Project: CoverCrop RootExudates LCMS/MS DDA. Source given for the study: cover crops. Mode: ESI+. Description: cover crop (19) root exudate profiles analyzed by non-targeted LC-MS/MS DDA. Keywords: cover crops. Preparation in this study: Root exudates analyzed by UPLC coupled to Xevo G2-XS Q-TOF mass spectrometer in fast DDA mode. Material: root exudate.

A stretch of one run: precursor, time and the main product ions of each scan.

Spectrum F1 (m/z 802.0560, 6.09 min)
mass | rel_int
515.884 | 1
553.742 | 1
581.790 | 1
587.811 | 1
620.366 | 1
639.937 | 1
712.135 | 1
748.940 | 1
787.821 | 1
802.059 | 100

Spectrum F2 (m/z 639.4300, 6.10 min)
mass | rel_int
214.144 | 54
227.183 | 66
320.114 | 44
324.160 | 46
325.987 | 46
331.154 | 72
365.244 | 61
444.230 | 55
459.239 | 45
502.915 | 58
507.940 | 51
517.032 | 65
522.126 | 51
526.154 | 61
539.310 | 63
540.335 | 48
557.092 | 100
580.404 | 84
582.425 | 62

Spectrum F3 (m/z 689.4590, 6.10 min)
mass | rel_int
117.100 | 59
133.082 | 49
133.093 | 66
213.087 | 45
431.193 | 48
441.301 | 51
452.875 | 56
459.344 | 67
523.542 | 56
532.857 | 51
589.202 | 55
603.431 | 48
617.429 | 96
639.442 | 47
641.461 | 75
647.925 | 100
664.399 | 47
680.447 | 51
682.371 | 96
683.505 | 62

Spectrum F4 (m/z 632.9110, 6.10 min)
mass | rel_int
114.095 | 72
575.924 | 100
615.404 | 75
626.802 | 74

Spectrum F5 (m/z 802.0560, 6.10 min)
mass | rel_int
251.107 | 1
393.345 | 1
533.307 | 1
572.510 | 1
580.015 | 1
609.251 | 1
616.405 | 1
660.023 | 1
667.254 | 1
730.868 | 1
774.461 | 1
787.473 | 1
802.060 | 100

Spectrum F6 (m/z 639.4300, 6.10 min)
mass | rel_int
114.089 | 66
145.055 | 51
166.122 | 46
178.055 | 47
270.221 | 46
403.170 | 43
416.219 | 42
425.324 | 55
497.249 | 64
506.375 | 57
539.198 | 100
585.179 | 76
587.912 | 42
600.228 | 42

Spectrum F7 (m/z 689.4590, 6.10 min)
mass | rel_int
112.118 | 39
284.229 | 75
289.120 | 39
477.065 | 32
497.240 | 37
502.715 | 50
536.091 | 35
608.360 | 59
642.449 | 100
644.303 | 40
659.607 | 39
667.405 | 36
684.497 | 70
684.672 | 32

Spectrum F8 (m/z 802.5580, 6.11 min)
mass | rel_int
125.098 | 1
326.170 | 1
345.079 | 1
444.165 | 1
452.241 | 1
453.189 | 1
491.256 | 1
510.879 | 1
597.281 | 1
616.483 | 1
624.265 | 1
655.271 | 1
676.679 | 1
682.811 | 1
745.245 | 1
750.563 | 1
767.156 | 1
780.860 | 1
781.034 | 1
788.022 | 1
794.393 | 2
802.563 | 100

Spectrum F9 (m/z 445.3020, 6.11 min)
mass | rel_int
100.116 | 11
114.092 | 100
148.123 | 14
155.107 | 10
155.132 | 22
170.160 | 10
205.165 | 10
210.163 | 12
220.189 | 20
227.185 | 10
239.177 | 15
268.217 | 16
276.750 | 12
302.089 | 13
309.255 | 14
323.270 | 11
333.264 | 13
340.265 | 12
343.304 | 11
411.250 | 12
422.336 | 10
428.279 | 11

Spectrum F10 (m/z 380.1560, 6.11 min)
mass | rel_int
119.012 | 6
149.027 | 5
149.080 | 5
157.066 | 5
207.063 | 4
218.116 | 11
218.132 | 4
245.108 | 51
246.112 | 100
247.116 | 11
281.136 | 5
352.186 | 10

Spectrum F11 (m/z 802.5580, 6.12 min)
mass | rel_int
265.107 | 1
307.107 | 2
429.806 | 1
526.531 | 1
539.971 | 1
593.314 | 1
600.484 | 1
611.876 | 1
659.517 | 1
666.998 | 1
688.764 | 1
708.328 | 1
712.113 | 1
719.287 | 1
748.765 | 1
758.112 | 1
759.384 | 1
770.731 | 1
773.530 | 1
783.432 | 1
801.032 | 2
802.561 | 100

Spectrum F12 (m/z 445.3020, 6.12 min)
mass | rel_int
68.057 | 11
114.093 | 100
115.092 | 8
140.043 | 10
149.025 | 8
196.168 | 18
209.179 | 8
212.177 | 19
223.141 | 10
251.094 | 9
258.089 | 9
285.244 | 14
309.257 | 9
322.247 | 16
323.233 | 8
326.284 | 12
333.277 | 18
333.763 | 8
361.298 | 8
364.125 | 10
404.758 | 9
439.375 | 9

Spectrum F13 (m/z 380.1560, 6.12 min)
mass | rel_int
119.010 | 10
149.083 | 8
149.090 | 7
218.116 | 10
245.106 | 40
246.111 | 100
247.117 | 11
340.096 | 5
352.193 | 11

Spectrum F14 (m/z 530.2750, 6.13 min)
mass | rel_int
133.094 | 61
417.789 | 98
452.319 | 100

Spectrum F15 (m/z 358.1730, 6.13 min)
mass | rel_int
83.092 | 4
100.119 | 7
107.053 | 11
135.081 | 100
153.103 | 5
174.104 | 4
213.097 | 14
276.205 | 6

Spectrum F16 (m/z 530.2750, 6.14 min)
mass | rel_int
521.872 | 71
522.265 | 100

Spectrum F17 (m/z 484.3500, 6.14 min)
mass | rel_int
83.087 | 6
148.116 | 6
166.124 | 22
223.142 | 10
229.140 | 7
265.230 | 29
266.213 | 100
267.208 | 7
267.222 | 15
282.249 | 8
283.239 | 75
284.222 | 37
284.236 | 9
285.216 | 11
300.282 | 5
301.243 | 10
301.263 | 6
449.343 | 12
466.359 | 21
466.378 | 6
467.349 | 7
468.362 | 7

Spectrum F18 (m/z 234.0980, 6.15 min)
mass | rel_int
116.048 | 7
116.056 | 9
124.091 | 8
128.062 | 8
128.067 | 9
129.066 | 25
129.072 | 81
141.060 | 8
149.016 | 5
154.063 | 15
156.082 | 100
157.087 | 6
177.152 | 5
204.087 | 6
205.095 | 6
218.095 | 5
218.104 | 5
219.104 | 15
234.100 | 9

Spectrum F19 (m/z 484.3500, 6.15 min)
mass | rel_int
149.020 | 8
149.026 | 10
166.123 | 10
210.157 | 7
229.155 | 7
231.124 | 7
257.118 | 7
265.225 | 21
266.213 | 100
267.211 | 10
283.239 | 73
284.227 | 44
284.242 | 12
285.223 | 11
285.242 | 24
300.272 | 16
301.237 | 8
301.255 | 12
301.286 | 10
448.348 | 13
449.360 | 10
466.356 | 20

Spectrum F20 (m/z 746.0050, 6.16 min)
mass | rel_int
320.168 | 1
428.347 | 1
575.955 | 1
589.222 | 1
601.161 | 1
661.263 | 1
671.154 | 1
698.001 | 1
724.538 | 1
725.476 | 1
746.013 | 100

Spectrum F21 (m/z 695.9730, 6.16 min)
mass | rel_int
114.092 | 46
150.131 | 30
266.208 | 46
414.243 | 41
414.684 | 54
473.142 | 65
473.999 | 31
480.759 | 35
505.316 | 47
514.169 | 31
540.264 | 34
548.902 | 49
561.399 | 32
579.083 | 47
600.419 | 46
609.816 | 35
618.732 | 33
631.075 | 35
660.854 | 54
667.853 | 38
687.984 | 100
689.498 | 34

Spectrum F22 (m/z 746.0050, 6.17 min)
mass | rel_int
343.089 | 1
433.278 | 1
514.292 | 1
561.394 | 1
566.432 | 1
585.688 | 1
612.163 | 1
645.967 | 1
661.340 | 1
684.404 | 1
728.167 | 1
736.498 | 1
737.438 | 1
746.013 | 100

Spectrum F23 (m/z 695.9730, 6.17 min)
mass | rel_int
198.189 | 59
308.180 | 49
311.168 | 48
391.085 | 99
425.175 | 100
431.951 | 51
440.322 | 61
491.710 | 49
513.120 | 65
520.395 | 65
554.167 | 82
562.087 | 62
587.178 | 55
621.119 | 58
622.382 | 52
643.798 | 63
656.107 | 61
668.238 | 51
678.185 | 63
678.520 | 73
684.374 | 55
687.000 | 51

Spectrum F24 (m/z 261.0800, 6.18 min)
mass | rel_int
77.036 | 29
91.060 | 34
92.055 | 31
105.028 | 52
105.074 | 47
115.012 | 44
119.076 | 37
129.068 | 45
129.075 | 29
151.117 | 37
156.086 | 38
159.026 | 35
173.112 | 35
174.089 | 37
199.177 | 40
205.092 | 39
228.102 | 42
232.129 | 100
233.076 | 35
234.086 | 60
234.100 | 29
247.147 | 52

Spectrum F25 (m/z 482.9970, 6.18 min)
mass | rel_int
100.116 | 22
114.091 | 100
115.098 | 30
132.103 | 13
182.153 | 15
196.169 | 33
201.158 | 13
213.142 | 14
228.156 | 26
228.166 | 30
268.221 | 40
282.222 | 13
290.158 | 21
322.247 | 20
323.245 | 27
325.756 | 14
326.281 | 19
341.247 | 21
352.782 | 14
382.161 | 18
439.361 | 26
468.370 | 13

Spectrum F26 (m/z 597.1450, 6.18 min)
mass | rel_int
159.078 | 5
251.175 | 6
304.674 | 6
365.114 | 100
365.131 | 71
366.124 | 16
366.136 | 10
379.295 | 13
396.315 | 8
396.336 | 14
397.306 | 83
397.330 | 11
398.319 | 6
433.815 | 6
467.368 | 12
529.925 | 7
532.241 | 6
549.057 | 6
579.445 | 15
579.468 | 17
580.443 | 34
581.244 | 10

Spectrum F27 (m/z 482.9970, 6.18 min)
mass | rel_int
114.088 | 64
114.095 | 100
196.172 | 31
220.183 | 29
220.193 | 22
268.224 | 16
281.225 | 15
311.921 | 29
323.233 | 32
325.258 | 23
326.293 | 35
331.746 | 23
333.767 | 35
353.294 | 30
361.298 | 19
366.685 | 31
389.825 | 45
390.326 | 30
396.816 | 23
401.220 | 24
417.845 | 29
435.336 | 23

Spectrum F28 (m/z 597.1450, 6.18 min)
mass | rel_int
365.123 | 100
366.127 | 6
397.305 | 8
397.320 | 6

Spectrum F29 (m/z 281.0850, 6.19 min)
mass | rel_int
81.071 | 45
93.078 | 37
96.050 | 45
107.050 | 37
107.091 | 50
113.079 | 47
117.076 | 36
123.116 | 100
128.101 | 37
129.073 | 80
163.040 | 37
175.078 | 37
179.108 | 77
181.057 | 45
182.057 | 45
199.089 | 37
203.058 | 58
224.146 | 47
238.153 | 41
241.075 | 70
263.166 | 39
264.177 | 67

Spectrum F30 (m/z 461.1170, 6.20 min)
mass | rel_int
149.024 | 6
189.055 | 5
207.066 | 27
247.059 | 6
265.107 | 100
266.112 | 9

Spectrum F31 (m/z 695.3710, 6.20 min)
mass | rel_int
674.963 | 100
692.151 | 69

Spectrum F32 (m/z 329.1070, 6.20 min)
mass | rel_int
57.071 | 25
79.065 | 100
105.073 | 25
111.039 | 61
114.092 | 35
123.082 | 42
136.091 | 88
160.087 | 33
173.127 | 25
177.053 | 31
198.126 | 25
201.123 | 25
202.161 | 26
209.085 | 26
225.083 | 27
230.125 | 26
232.043 | 32
267.103 | 28
267.172 | 69
288.161 | 57
311.208 | 31
312.236 | 26

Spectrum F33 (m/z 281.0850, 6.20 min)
mass | rel_int
83.090 | 39
91.068 | 39
116.995 | 38
117.061 | 45
122.982 | 55
128.145 | 67
134.096 | 71
134.108 | 53
149.025 | 39
151.018 | 58
156.079 | 55
165.074 | 62
166.085 | 68
178.047 | 55
199.016 | 59
200.211 | 94
225.104 | 47
231.175 | 50
239.085 | 39
264.089 | 39
264.149 | 100
264.166 | 94

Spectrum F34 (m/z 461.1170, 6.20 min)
mass | rel_int
149.023 | 4
207.066 | 23
247.059 | 6
265.108 | 100
266.111 | 11

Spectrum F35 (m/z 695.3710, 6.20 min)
mass | rel_int
503.188 | 39
511.065 | 37
585.425 | 100
649.010 | 31
665.007 | 32
674.428 | 47
678.308 | 30
683.295 | 30
693.588 | 33

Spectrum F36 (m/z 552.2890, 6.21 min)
mass | rel_int
114.094 | 48
199.188 | 48
242.138 | 58
262.148 | 47
284.710 | 60
291.219 | 63
341.250 | 52
390.309 | 49
396.326 | 48
412.268 | 100
425.148 | 68
437.854 | 78
443.468 | 54
445.351 | 59
446.354 | 68
452.996 | 72
453.177 | 47
454.204 | 51
504.041 | 63
523.888 | 46
534.216 | 73
543.272 | 45

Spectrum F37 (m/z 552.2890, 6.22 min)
mass | rel_int
152.017 | 24
165.054 | 29
169.122 | 22
185.066 | 35
220.192 | 98
227.086 | 100
227.170 | 22
309.108 | 32
311.117 | 22
322.252 | 22
339.152 | 26
362.686 | 23
381.299 | 25
428.676 | 55
434.313 | 26
455.687 | 35
461.887 | 34
462.681 | 23
476.753 | 24
488.819 | 43
495.047 | 38
511.415 | 33

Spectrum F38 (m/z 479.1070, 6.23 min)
mass | rel_int
121.029 | 12
144.055 | 13
149.019 | 20
149.028 | 14
149.037 | 19
171.005 | 12
171.014 | 15
207.066 | 41
207.076 | 12
208.078 | 12
212.186 | 19
219.171 | 13
229.048 | 100
230.056 | 12
247.053 | 39
247.062 | 100
295.161 | 15
329.164 | 18
362.206 | 11
370.175 | 12
462.301 | 16
479.113 | 16

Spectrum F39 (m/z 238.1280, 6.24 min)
mass | rel_int
180.082 | 100
181.084 | 9
181.092 | 13
182.093 | 6
194.101 | 6
195.105 | 12
222.127 | 24
223.137 | 53
224.141 | 7

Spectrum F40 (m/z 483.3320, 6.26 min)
mass | rel_int
95.094 | 39
114.090 | 100
114.097 | 55
132.115 | 50
155.132 | 74
160.077 | 36
207.067 | 58
209.169 | 65
228.160 | 44
246.072 | 46
268.211 | 48
276.222 | 39
283.016 | 43
298.165 | 37
324.246 | 35
326.291 | 39
342.263 | 46
363.256 | 78
367.295 | 45
370.089 | 40
446.871 | 58
472.375 | 49

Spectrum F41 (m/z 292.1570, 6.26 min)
mass | rel_int
81.074 | 55
83.093 | 74
95.085 | 51
109.102 | 64
125.097 | 55
154.088 | 53
162.091 | 96
165.035 | 51
165.134 | 51
172.072 | 66
178.080 | 51
187.109 | 55
189.170 | 57
190.121 | 51
204.097 | 51
207.103 | 53
211.068 | 100
213.083 | 64
250.143 | 79
264.077 | 81
264.189 | 62
275.118 | 87

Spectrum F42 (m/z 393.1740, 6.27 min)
mass | rel_int
216.102 | 21
262.108 | 100
263.111 | 12

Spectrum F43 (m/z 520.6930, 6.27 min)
mass | rel_int
114.090 | 100
206.122 | 32
210.157 | 31
276.732 | 39
283.149 | 29
296.244 | 28
312.240 | 24
326.289 | 23
340.260 | 23
341.793 | 26
347.123 | 25
360.110 | 23
361.304 | 30
397.314 | 37
424.835 | 25
428.670 | 36
435.342 | 29
439.374 | 38
459.259 | 25
471.358 | 28
474.396 | 55
475.384 | 25

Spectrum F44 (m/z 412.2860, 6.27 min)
mass | rel_int
100.114 | 14
112.115 | 19
114.092 | 100
138.126 | 12
147.088 | 14
166.125 | 19
188.078 | 16
196.164 | 11
196.172 | 13
198.148 | 22
209.167 | 18
213.200 | 16
220.186 | 20
226.190 | 17
234.147 | 14
251.162 | 14
265.229 | 11
283.249 | 18
298.185 | 11
303.235 | 12
314.189 | 13
379.320 | 12

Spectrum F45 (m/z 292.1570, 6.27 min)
mass | rel_int
120.994 | 37
123.040 | 63
131.055 | 53
137.093 | 39
147.084 | 51
165.134 | 49
184.951 | 72
190.064 | 49
193.018 | 53
198.127 | 42
206.122 | 44
207.072 | 53
209.014 | 37
211.065 | 44
215.178 | 63
252.049 | 37
258.225 | 40
262.072 | 46
262.084 | 100
270.048 | 49
273.019 | 39
281.012 | 58

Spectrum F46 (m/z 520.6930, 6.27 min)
mass | rel_int
100.118 | 80
107.075 | 38
112.119 | 44
114.092 | 96
126.100 | 38
155.135 | 76
166.097 | 57
210.153 | 47
250.069 | 66
268.216 | 44
268.714 | 56
323.234 | 54
325.264 | 100
348.959 | 59
356.221 | 58
365.337 | 44
386.317 | 95
406.214 | 47
409.329 | 49
416.343 | 55
436.869 | 42
439.372 | 40

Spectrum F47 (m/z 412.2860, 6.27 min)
mass | rel_int
114.093 | 100
149.034 | 9
155.128 | 16
165.038 | 9
166.125 | 16
170.157 | 10
206.090 | 8
207.066 | 9
209.166 | 17
210.147 | 10
220.183 | 8
223.154 | 13
248.729 | 13
249.198 | 11
265.240 | 12
266.203 | 11
322.258 | 12
323.228 | 9
336.098 | 22
341.249 | 9
377.250 | 10
394.302 | 13

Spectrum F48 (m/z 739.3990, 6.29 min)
mass | rel_int
199.098 | 53
213.203 | 29
223.044 | 35
228.157 | 34
270.113 | 28
398.294 | 42
422.240 | 28
475.053 | 29
492.576 | 26
502.710 | 35
505.257 | 31
556.871 | 44
558.673 | 27
595.330 | 100
605.242 | 34
620.394 | 50
632.335 | 60
652.128 | 26
693.259 | 34
702.484 | 28
704.863 | 39
716.864 | 93

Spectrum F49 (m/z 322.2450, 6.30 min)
mass | rel_int
81.066 | 18
100.115 | 18
114.093 | 17
116.113 | 15
125.108 | 76
141.102 | 46
145.082 | 18
148.084 | 29
153.988 | 30
164.075 | 23
207.187 | 17
217.108 | 15
221.163 | 22
224.220 | 24
231.121 | 20
237.092 | 18
240.209 | 33
245.161 | 22
263.172 | 19
274.206 | 17
281.118 | 100
305.096 | 19

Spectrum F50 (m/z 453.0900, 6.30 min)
mass | rel_int
149.026 | 64
171.008 | 4
207.065 | 46
207.078 | 13
229.050 | 6
247.060 | 60
247.075 | 9
265.107 | 55
266.115 | 6
305.100 | 100
306.101 | 6
306.113 | 10
313.153 | 4
435.338 | 4
443.827 | 6

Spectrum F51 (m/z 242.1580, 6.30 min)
mass | rel_int
117.001 | 7
128.068 | 7
153.072 | 6
171.101 | 7
172.110 | 8
184.111 | 19
185.118 | 20
185.128 | 22
186.130 | 9
192.098 | 7
198.129 | 32
199.130 | 42
199.138 | 100
200.157 | 12
212.152 | 25
213.148 | 47
213.159 | 24
213.167 | 7
214.157 | 8
226.154 | 16
226.169 | 6
227.168 | 46

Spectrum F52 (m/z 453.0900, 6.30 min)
mass | rel_int
114.095 | 6
149.024 | 43
207.065 | 37
247.060 | 48
265.106 | 31
266.120 | 9
305.100 | 100
306.109 | 10

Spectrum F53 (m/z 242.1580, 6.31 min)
mass | rel_int
127.076 | 9
142.163 | 8
157.084 | 7
171.101 | 23
179.097 | 10
183.111 | 8
184.110 | 26
185.116 | 44
185.123 | 33
198.130 | 42
199.127 | 26
199.136 | 100
199.161 | 17
200.066 | 9
206.196 | 9
212.081 | 9
212.134 | 7
212.146 | 14
213.154 | 84
215.064 | 7
215.170 | 14
227.166 | 18

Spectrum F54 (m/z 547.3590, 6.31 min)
mass | rel_int
108.077 | 48
121.109 | 50
160.124 | 33
190.122 | 43
263.105 | 45
280.206 | 44
319.116 | 60
319.712 | 53
329.195 | 65
393.226 | 76
396.243 | 44
440.826 | 34
445.142 | 52
469.844 | 57
475.247 | 46
484.350 | 72
512.294 | 100
521.086 | 44
521.252 | 55
530.287 | 46
531.197 | 43
537.218 | 44

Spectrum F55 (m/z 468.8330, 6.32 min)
mass | rel_int
114.092 | 100
114.102 | 14
166.126 | 19
196.179 | 27
210.151 | 14
227.180 | 15
240.213 | 15
246.198 | 14
257.215 | 19
266.212 | 29
266.223 | 15
268.213 | 19
268.225 | 22
322.248 | 17
354.267 | 14
369.204 | 14
378.314 | 22
395.338 | 16
400.217 | 30
439.106 | 15
453.055 | 14
468.827 | 18

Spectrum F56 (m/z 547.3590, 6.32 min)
mass | rel_int
121.026 | 20
149.031 | 32
173.101 | 23
190.117 | 18
212.009 | 23
275.121 | 21
297.161 | 20
348.288 | 19
371.111 | 20
376.299 | 26
380.184 | 26
382.972 | 21
394.133 | 22
395.301 | 50
401.157 | 27
447.138 | 20
466.906 | 37
475.779 | 32
483.368 | 23
512.279 | 52
530.118 | 22
530.292 | 100

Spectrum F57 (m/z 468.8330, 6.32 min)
mass | rel_int
100.110 | 13
114.091 | 100
120.078 | 12
131.122 | 18
183.164 | 12
195.156 | 18
196.179 | 14
209.163 | 23
212.172 | 12
266.221 | 12
268.211 | 12
269.082 | 22
276.731 | 20
304.777 | 28
323.240 | 18
329.037 | 12
350.084 | 13
369.151 | 12
378.310 | 12
397.311 | 25
426.271 | 14
429.194 | 14

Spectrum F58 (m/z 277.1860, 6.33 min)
mass | rel_int
67.054 | 10
77.042 | 10
79.055 | 51
81.069 | 21
91.053 | 42
91.060 | 17
93.070 | 100
93.076 | 27
95.056 | 13
95.088 | 18
105.070 | 47
107.087 | 47
111.084 | 11
119.089 | 20
121.100 | 15
131.086 | 10
133.102 | 29
135.116 | 19
143.088 | 12
147.115 | 24
163.115 | 12
259.205 | 13

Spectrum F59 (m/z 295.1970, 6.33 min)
mass | rel_int
79.057 | 89
81.071 | 54
91.055 | 72
93.069 | 57
93.078 | 19
95.050 | 62
95.087 | 100
99.086 | 20
105.070 | 75
107.085 | 39
111.081 | 51
119.085 | 84
121.101 | 23
123.081 | 25
133.099 | 20
133.109 | 21
135.117 | 24
147.116 | 27
149.098 | 20
151.114 | 41
165.128 | 74
277.220 | 27

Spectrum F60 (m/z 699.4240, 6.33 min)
mass | rel_int
369.194 | 100
370.199 | 12

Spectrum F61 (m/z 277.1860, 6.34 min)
mass | rel_int
67.058 | 18
69.075 | 17
79.053 | 42
79.058 | 14
81.070 | 51
91.054 | 61
91.061 | 16
93.070 | 100
95.085 | 20
95.095 | 14
105.073 | 36
107.086 | 64
109.068 | 14
109.104 | 14
117.071 | 19
119.081 | 17
119.090 | 16
121.102 | 28
133.101 | 25
135.118 | 22
147.122 | 16
151.113 | 16

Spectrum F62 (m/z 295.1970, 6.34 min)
mass | rel_int
67.052 | 35
79.055 | 71
81.073 | 64
91.052 | 43
91.060 | 56
93.071 | 100
95.049 | 36
95.086 | 46
105.071 | 65
107.085 | 30
107.092 | 39
109.102 | 32
111.078 | 27
119.084 | 31
119.092 | 30
121.102 | 30
133.100 | 43
147.119 | 34
151.113 | 63
163.115 | 30
165.126 | 52
165.136 | 22

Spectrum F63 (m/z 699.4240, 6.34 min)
mass | rel_int
369.195 | 100
370.199 | 12
